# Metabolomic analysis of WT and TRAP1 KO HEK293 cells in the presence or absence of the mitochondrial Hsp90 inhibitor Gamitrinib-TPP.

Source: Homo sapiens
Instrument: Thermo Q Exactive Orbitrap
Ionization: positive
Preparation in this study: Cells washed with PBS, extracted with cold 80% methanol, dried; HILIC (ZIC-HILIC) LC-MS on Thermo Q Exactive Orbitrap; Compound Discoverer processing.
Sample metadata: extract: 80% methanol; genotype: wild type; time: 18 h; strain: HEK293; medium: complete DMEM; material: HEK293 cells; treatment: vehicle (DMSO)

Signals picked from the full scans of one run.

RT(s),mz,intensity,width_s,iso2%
625,280.139,3.9e4,6,-
625,159.113,3.6e4,10,-
625,198.168,3.1e4,9,-
625,416.036,3.0e4,6,-
625,187.180,3.0e4,10,-
626,322.106,2.1e5,14,-
626,156.087,1.6e5,10,-
626,300.987,1.3e5,7,-
626,144.982,9.7e4,14,-
626,454.022,5.1e4,5,-
626,306.030,5.0e4,8,-
626,311.146,4.6e4,12,-
626,325.055,4.5e4,7,-
626,224.088,3.6e4,10,-
626,117.102,3.3e4,9,-
626,259.191,3.0e4,11,-
626,263.011,3.0e4,5,-
626,114.055,2.9e4,11,-
626,152.082,2.9e4,11,-
628,245.080,2.0e5,13,-
628,344.089,9.8e4,11,-
628,171.088,7.2e4,10,-
628,156.089,7.0e4,10,-
628,136.112,4.6e4,12,-
628,156.062,4.5e4,5,-
628,279.005,4.5e4,6,-
628,536.165,4.0e4,12,-
628,156.094,3.7e4,10,-
628,450.070,3.2e4,5,-
628,151.087,2.9e4,6,-
628,154.086,2.3e4,7,-
629,382.038,2.2e5,11,-
629,404.020,1.5e5,11,-
629,196.073,1.1e5,16,-
629,463.979,7.2e4,7,-
629,96.056,4.0e4,11,-
629,146.980,3.9e4,11,-
629,168.032,3.8e4,7,-
629,126.066,3.2e4,10,-
629,75.055,2.9e4,10,-
